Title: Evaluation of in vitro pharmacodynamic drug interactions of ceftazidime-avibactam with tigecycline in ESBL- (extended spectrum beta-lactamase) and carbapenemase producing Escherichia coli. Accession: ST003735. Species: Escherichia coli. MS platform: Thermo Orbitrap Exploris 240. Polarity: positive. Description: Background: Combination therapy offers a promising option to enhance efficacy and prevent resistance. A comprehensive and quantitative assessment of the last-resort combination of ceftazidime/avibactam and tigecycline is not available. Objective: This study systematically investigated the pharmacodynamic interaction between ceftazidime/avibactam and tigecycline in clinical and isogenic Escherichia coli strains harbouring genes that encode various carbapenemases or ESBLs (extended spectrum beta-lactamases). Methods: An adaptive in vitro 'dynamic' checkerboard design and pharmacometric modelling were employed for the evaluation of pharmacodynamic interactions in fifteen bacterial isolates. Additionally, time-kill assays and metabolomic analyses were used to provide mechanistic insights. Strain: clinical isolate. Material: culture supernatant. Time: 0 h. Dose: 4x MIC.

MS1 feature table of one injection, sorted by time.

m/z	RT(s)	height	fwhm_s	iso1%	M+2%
280.1673	136	9.6e5	7	-	-
686.3958	136	6.0e5	13	-	-
482.2966	137	1.8e6	10	24	-
768.5215	137	1.4e6	7	35	-
594.3843	137	7.4e5	8	31	-
171.0762	137	6.2e5	9	-	-
219.0795	138	1.7e6	9	-	-
410.1705	138	1.2e6	9	30	-
289.1390	138	1.1e6	6	-	-
135.0915	138	9.8e5	17	-	-
408.2599	138	8.3e5	15	-	-
468.2334	138	7.2e5	12	-	-
515.3263	138	6.0e5	48	-	-
353.1703	138	5.9e5	17	-	-
300.1550	139	1.8e6	14	23	-
374.2282	139	1.2e6	52	-	-
327.1909	139	1.0e6	20	-	-
229.1609	139	6.3e5	18	-	-
601.3433	140	2.4e6	21	35	-
377.1451	140	1.0e6	7	-	-
139.0500	141	3.5e6	7	9	-
403.1527	141	1.1e6	9	-	-
87.0996	141	6.3e5	16	-	-
506.3050	141	1.7e6	12	-	-
231.1622	141	1.2e6	9	-	-
677.4334	141	8.9e5	9	-	-
229.1468	141	6.7e5	14	-	-
61.2964	141	6.3e5	22	-	-
356.2651	141	6.0e5	10	-	-
514.3229	142	2.0e6	52	-	-
621.3228	142	1.4e6	22	36	-
378.2382	142	1.3e6	11	21	-
599.3274	142	1.3e6	18	-	-
337.2230	142	1.1e6	14	-	-
449.2729	142	9.9e5	13	28	-
374.1704	142	6.9e5	11	-	-
233.1282	142	6.3e5	11	-	-
99.0915	143	3.6e6	6	-	-
553.2282	143	7.9e5	8	-	-
505.3013	144	6.2e6	13	-	-
277.1177	144	3.1e6	12	23	-
245.1760	144	2.9e6	12	-	-
74.0962	144	1.5e6	9	-	-
251.1428	144	1.1e6	5	-	-
303.1910	144	9.2e5	9	-	-
618.3486	144	7.8e5	8	-	-
355.1761	144	6.3e5	8	-	-
132.1017	145	7.1e6	8	-	-
306.1081	145	2.3e6	6	17	-
560.4009	145	2.2e6	24	37	-
698.3952	145	1.4e6	13	42	-
754.5056	145	1.4e6	13	49	-
209.1282	145	9.7e5	15	-	-
507.2804	145	7.2e5	10	-	-
393.1628	145	6.9e5	12	-	-
550.2862	146	2.6e6	6	21	-
489.3638	146	2.4e6	7	26	-
360.1929	146	1.4e6	17	33	-
288.0974	146	1.4e6	6	-	-
521.2961	146	1.2e6	8	-	-
576.3954	146	1.2e6	9	36	-
650.3465	146	8.7e5	6	-	-
604.3331	146	7.9e5	9	-	-
572.4006	147	5.6e6	7	23	-
246.1830	147	4.7e6	20	10	12
227.1753	147	2.2e6	9	-	-
360.2125	147	2.0e6	94	-	-
657.3956	147	2.0e6	17	39	-
61.2968	147	1.4e6	18	-	-
544.3333	147	1.3e6	22	-	-
525.3752	147	8.9e5	6	-	-
659.4323	147	6.8e5	24	-	-
358.2081	148	1.6e6	8	-	-
537.3752	148	1.4e6	6	-	-
305.1490	148	1.4e6	9	21	-
323.1385	148	1.0e6	7	-	-
426.3070	148	8.8e5	7	-	-
505.2284	148	6.3e5	18	-	-
376.2226	149	3.3e6	12	20	-
562.3800	149	1.1e6	15	25	-
153.1020	149	6.6e5	12	-	-
245.1789	150	5.0e6	10	-	-
199.1803	150	2.4e6	18	-	-
245.2384	150	1.5e6	11	-	-
228.4173	150	9.9e5	26	-	-
397.2441	150	7.5e5	7	-	-
245.2051	150	6.4e5	13	-	-
461.2729	151	1.3e6	16	-	-
89.0418	151	8.6e5	8	-	-
118.1224	152	1.6e6	8	-	-
245.2021	152	8.5e5	12	-	-
477.2467	152	6.6e5	13	-	-
132.1017	153	6.9e6	20	-	-
574.4167	153	2.0e6	14	29	-
392.1924	153	1.6e6	6	-	-
245.1346	153	1.2e6	15	-	-
566.3654	153	1.1e6	21	39	-
580.3816	153	1.0e6	8	-	-
268.1289	154	3.7e6	9	15	-
227.1388	154	3.5e6	16	20	-
558.3854	154	2.0e6	15	-	-
740.4900	154	2.0e6	12	41	-
658.4569	154	8.0e5	15	-	-
851.5578	154	6.5e5	13	-	-
258.1443	155	1.1e6	10	-	-
245.2397	155	8.7e5	5	-	-
498.3278	155	7.5e5	12	-	-
445.3017	155	6.8e5	13	-	-
231.1580	155	6.1e5	9	-	-
287.1598	155	2.0e6	28	-	-
288.0975	155	7.2e5	4	-	-
715.4223	156	1.4e6	13	-	-
306.1081	156	1.3e6	6	-	-
94.0649	156	8.0e5	9	-	-
245.1781	157	3.2e6	10	-	-
251.1431	157	1.6e6	10	-	-
328.2077	157	1.1e6	15	-	-
468.2447	158	1.1e6	14	23	-
251.2028	158	6.4e5	9	-	-
578.3654	159	4.0e6	23	30	-
766.5057	159	2.6e6	16	44	-
183.1126	159	2.0e6	11	-	-
253.1572	159	1.6e6	35	-	-
169.1334	160	1.0e6	11	-	-
366.1785	160	9.0e5	18	36	-
457.2288	161	2.6e6	12	22	-
556.3696	161	2.5e6	38	33	-
70.0638	161	2.4e6	24	-	-
405.1654	161	1.9e6	10	-	-
251.1414	161	1.9e6	20	-	-
231.1618	161	1.6e6	8	-	-
385.2805	161	1.3e6	12	-	-
120.0806	161	1.3e6	7	-	-
613.3433	161	9.8e5	10	46	-
254.1172	161	9.7e5	22	-	-
259.1108	161	7.5e5	12	-	-
570.3488	161	7.3e5	20	-	-
798.4591	161	5.9e5	23	-	-
229.1181	162	6.4e6	14	12	-
293.1129	162	3.2e6	11	20	-
329.2200	162	2.3e6	14	-	-
197.1283	162	2.2e6	20	15	-
229.1473	162	1.1e6	26	-	-
643.4378	163	3.3e6	35	31	-
627.3697	163	9.2e5	8	27	-
70.0650	164	4.2e6	127	-	-
300.1550	164	1.7e6	21	-	-
120.0805	165	1.8e6	4	-	-
251.1407	165	1.2e6	57	-	-
521.2234	165	9.8e5	9	-	-
631.2972	165	6.2e5	8	-	-
90.0548	166	3.2e6	84	-	-
326.1707	166	1.8e6	20	-	-
619.3076	166	9.4e5	21	-	-
696.3799	166	8.6e5	15	34	-
180.1493	166	7.1e5	9	-	-
370.1686	167	2.6e6	20	-	-
166.0722	167	1.2e6	7	-	-
653.3856	167	7.6e5	16	37	-
279.1781	168	1.1e6	8	-	-
403.1531	168	1.0e6	11	-	-
687.4096	168	6.4e5	12	55	-
245.1494	169	1.3e6	24	15	-
594.3850	169	9.0e5	11	35	-
554.3173	169	6.1e5	17	-	-
360.1952	169	5.7e6	11	18	-
328.2125	169	1.7e6	16	-	-
647.3277	169	1.6e6	9	54	-
539.3179	169	1.2e6	17	37	-
578.3179	169	1.0e6	12	-	-
280.1674	169	9.8e5	8	-	-
61.0395	169	7.7e5	7	-	-
252.1473	170	3.7e6	32	-	-
325.1754	170	3.4e6	19	-	-
749.4064	170	1.4e6	9	37	-
124.0391	170	1.0e6	17	-	-
247.1188	171	1.8e6	16	17	-
156.1129	171	1.2e6	7	-	-
599.3277	171	1.1e6	20	-	-
288.0976	171	8.1e5	7	-	-
576.3132	171	6.7e5	21	-	-
306.1081	172	1.9e6	7	29	-
554.2810	172	6.7e5	20	-	-
251.1432	173	1.8e6	7	-	-
231.1793	173	1.1e6	10	-	-
319.2053	173	6.3e5	54	-	-
272.1390	173	6.0e5	15	-	-
558.3276	174	2.4e6	19	-	-
251.1604	174	1.6e6	10	-	-
261.1231	174	6.3e5	20	-	-
699.3909	175	9.0e5	21	33	-
251.1564	176	2.0e6	7	-	-
251.1414	176	1.7e6	16	-	-
378.2132	176	1.2e6	20	31	-
229.1473	176	1.2e6	33	-	-
265.1441	176	6.5e5	6	-	-
251.2042	176	5.9e5	18	-	-
721.3867	177	1.7e6	15	40	-
701.4069	177	1.3e6	22	-	-
741.4282	177	9.7e5	10	51	-
